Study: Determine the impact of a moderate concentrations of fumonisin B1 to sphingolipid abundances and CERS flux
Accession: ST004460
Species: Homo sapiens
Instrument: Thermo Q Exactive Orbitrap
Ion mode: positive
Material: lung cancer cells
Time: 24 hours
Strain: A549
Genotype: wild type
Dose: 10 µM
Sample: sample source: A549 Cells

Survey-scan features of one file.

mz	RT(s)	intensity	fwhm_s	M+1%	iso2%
297.164	408	9.4e5	6	23	2
397.332	408	4.1e5	13	-	-
459.266	408	2.7e5	5	24	-
414.358	408	4.9e5	7	22	-
310.238	409	1.6e5	5	20	-
366.322	409	6.3e5	5	18	-
349.295	409	2.2e5	5	22	-
517.330	409	2.1e5	5	-	-
267.175	409	1.5e5	4	21	-
502.375	409	1.5e5	10	28	-
400.343	409	1.5e5	8	25	-
644.495	410	4.2e5	5	30	6
445.309	410	2.3e5	5	-	-
452.278	410	2.2e5	6	23	17
363.197	411	7.6e5	7	18	5
385.179	411	3.2e5	7	20	-
301.216	412	2.2e5	12	20	-
269.190	412	1.5e5	12	19	-
335.254	412	1.8e5	14	-	-
299.201	414	8.6e5	6	21	-
600.469	414	5.3e5	5	27	-
309.279	414	2.9e5	6	20	-
316.227	414	2.5e5	6	20	-
416.337	414	1.6e5	14	21	-
348.275	414	2.8e5	6	16	-
322.295	415	4.5e5	5	15	-
544.341	415	3.4e5	5	30	-
509.338	415	6.5e5	5	20	-
305.269	415	3.5e5	5	17	-
316.285	415	3.3e5	6	18	-
486.350	415	1.8e5	5	-	-
482.325	416	2.5e5	5	21	-
504.335	416	1.9e5	5	23	-
311.180	416	8.5e5	5	24	-
283.263	416	6.8e5	5	18	-
365.267	416	3.3e5	5	20	-
343.284	416	2.4e5	5	20	-
265.253	416	1.9e5	5	18	-
556.443	417	6.5e5	5	28	6
332.321	418	1.8e5	7	25	-
592.351	418	1.3e6	5	26	5
574.340	418	8.5e5	4	24	5
614.333	418	4.3e5	5	30	5
609.378	418	2.5e5	5	26	-
379.321	418	1.9e5	5	23	-
504.300	419	6.2e5	5	20	-
539.312	419	4.1e5	6	23	-
746.563	419	2.9e5	5	38	-
526.293	419	2.2e5	5	40	-
311.294	419	1.8e6	6	20	2
289.323	420	1.4e6	6	19	-
328.321	420	4.0e5	5	21	-
306.328	420	3.2e5	6	-	-
467.291	420	1.9e5	6	23	-
524.275	420	1.8e5	6	-	-
261.243	420	4.3e5	6	16	-
512.416	421	7.7e5	6	26	5
300.290	421	6.6e5	7	21	18
329.316	421	5.1e5	7	-	-
282.279	421	2.4e5	6	22	15
568.340	423	5.0e5	5	33	6
544.341	423	1.2e6	5	29	5
702.537	423	3.8e5	5	34	8
520.340	423	3.5e5	5	26	-
313.159	423	2.1e5	6	22	-
372.160	423	2.0e5	7	28	-
407.197	424	1.6e5	7	32	-
315.175	425	1.7e6	5	25	3
348.275	425	5.9e5	5	16	-
468.390	425	1.1e6	5	22	3
311.180	425	8.9e5	6	27	3
526.317	425	6.4e5	5	25	-
332.321	425	2.5e5	5	20	-
548.299	425	1.5e5	5	26	-
486.324	426	7.8e5	5	23	-
521.362	426	2.3e5	5	25	-
313.274	426	2.0e5	8	18	-
658.511	427	4.9e5	5	32	8
526.294	427	9.3e5	5	30	28
269.248	427	4.3e5	14	17	-
400.343	427	2.3e5	5	18	-
524.276	428	6.4e5	5	27	26
402.358	428	2.5e5	10	24	-
285.243	428	2.3e5	21	20	-
379.321	428	1.9e5	7	22	-
325.159	428	1.6e5	4	28	-
478.293	428	1.6e5	5	32	20
496.341	429	1.5e6	5	25	3
393.181	429	2.5e5	5	25	-
518.323	429	1.6e5	5	26	-
330.246	430	6.3e5	5	22	-
331.331	430	3.3e5	7	18	-
424.364	430	1.4e6	5	24	2
463.131	430	1.8e5	5	23	-
308.343	430	1.7e5	6	-	-
480.158	430	1.7e5	5	27	22
303.309	431	1.5e6	6	-	-
614.485	431	5.5e5	6	27	5
258.279	431	4.9e5	7	17	-
286.302	431	3.1e5	6	19	-
326.294	431	1.1e6	7	17	-
324.287	431	2.7e5	6	-	-
228.232	432	2.2e5	8	17	-
325.291	432	1.7e5	7	-	-
390.170	432	1.1e6	5	25	3
372.160	432	4.1e5	5	27	-
570.458	435	5.2e5	6	31	-
380.337	435	1.9e6	5	41	10
363.311	435	5.8e5	5	20	-
398.363	435	4.0e5	7	-	-
385.293	435	2.7e5	5	15	-
399.359	435	2.5e5	5	23	-
351.172	437	1.9e5	5	23	-
570.356	437	3.9e5	5	30	6
360.363	438	3.5e5	7	22	-
646.368	439	7.9e5	4	49	12
651.324	439	6.1e5	4	53	14
526.432	439	5.4e5	6	36	-
360.232	439	3.0e5	6	24	-
667.298	439	1.7e5	4	35	-
353.130	440	1.7e6	5	19	9
518.322	440	1.5e6	5	26	5
346.274	440	3.5e5	5	28	-
321.174	440	2.9e5	158	-	-
416.337	440	2.2e5	7	26	-
601.336	440	2.2e5	5	27	-
297.164	440	2.2e5	5	25	-
319.284	441	1.6e6	4	19	-
384.279	441	2.5e5	17	-	-
526.314	441	2.1e5	5	48	-
400.342	441	2.0e5	7	21	-
327.326	441	1.6e5	5	29	-
320.171	442	1.9e6	258	-	-
522.356	442	1.3e6	5	26	5
341.266	442	4.7e5	4	24	-
529.325	442	3.3e5	5	24	9
546.356	442	2.9e5	5	29	-
346.180	442	2.6e5	5	28	-
528.309	442	2.3e5	5	-	-
286.310	442	1.8e5	7	-	-
383.316	442	1.6e5	11	31	-
383.352	442	7.6e5	5	21	-
405.334	442	3.6e5	6	29	-
365.342	442	3.2e5	6	29	-
400.379	442	2.5e5	5	25	-
397.368	443	1.9e5	6	26	-
289.274	443	1.6e5	21	-	-
482.406	443	4.3e5	6	24	-
242.284	444	1.9e5	6	18	-
348.196	444	1.5e5	5	27	-
454.293	445	4.6e5	5	24	-
456.300	445	2.0e5	6	19	-
321.206	445	1.8e5	5	19	-
480.309	447	6.4e5	5	24	22
504.309	447	3.2e5	6	24	19
292.285	448	1.4e6	5	15	-
297.240	448	7.4e5	5	14	-
466.366	448	1.7e5	5	17	-
492.324	450	1.7e6	5	30	4
475.298	450	8.3e5	5	30	4
438.379	450	3.7e5	6	-	-
497.280	450	2.2e5	5	32	-
283.263	450	3.1e5	17	18	-
329.190	451	5.0e5	5	30	-
515.388	453	8.0e5	5	24	4
544.338	453	6.8e5	5	24	4
253.214	453	3.7e5	5	12	-
299.258	453	2.4e5	16	18	-
379.238	454	1.0e6	5	26	3
303.232	454	1.7e5	7	19	-
255.232	454	5.6e5	5	17	-
250.086	454	2.8e5	5	21	-
453.394	454	2.3e5	8	27	-
237.221	454	1.7e5	5	18	-
716.553	455	1.7e5	5	40	-
480.309	457	1.5e6	5	26	23
504.309	457	2.8e5	5	27	22
502.291	457	2.3e5	5	25	18
269.190	457	2.0e5	7	21	-
420.332	458	1.1e6	6	23	-
473.341	458	4.6e5	5	25	-
672.527	459	2.1e5	5	36	-
313.159	460	1.6e5	4	21	-
439.378	460	1.9e5	7	28	-
269.248	461	6.6e5	5	17	-
485.290	461	6.0e5	5	29	6
456.405	461	3.5e5	7	27	-
325.159	461	2.6e5	5	25	-
502.317	462	1.7e6	5	33	5
602.372	462	2.8e5	5	27	-
620.383	462	4.9e5	5	28	6
394.353	462	2.6e5	14	16	-
378.207	463	8.0e5	5	28	3
507.273	463	5.9e5	4	31	5
628.500	463	2.7e5	5	38	-
642.364	463	2.7e5	5	30	-
346.217	463	5.4e5	5	26	-
567.344	463	3.2e5	5	27	-
545.362	464	1.3e6	5	26	4
480.345	464	2.1e5	7	28	-
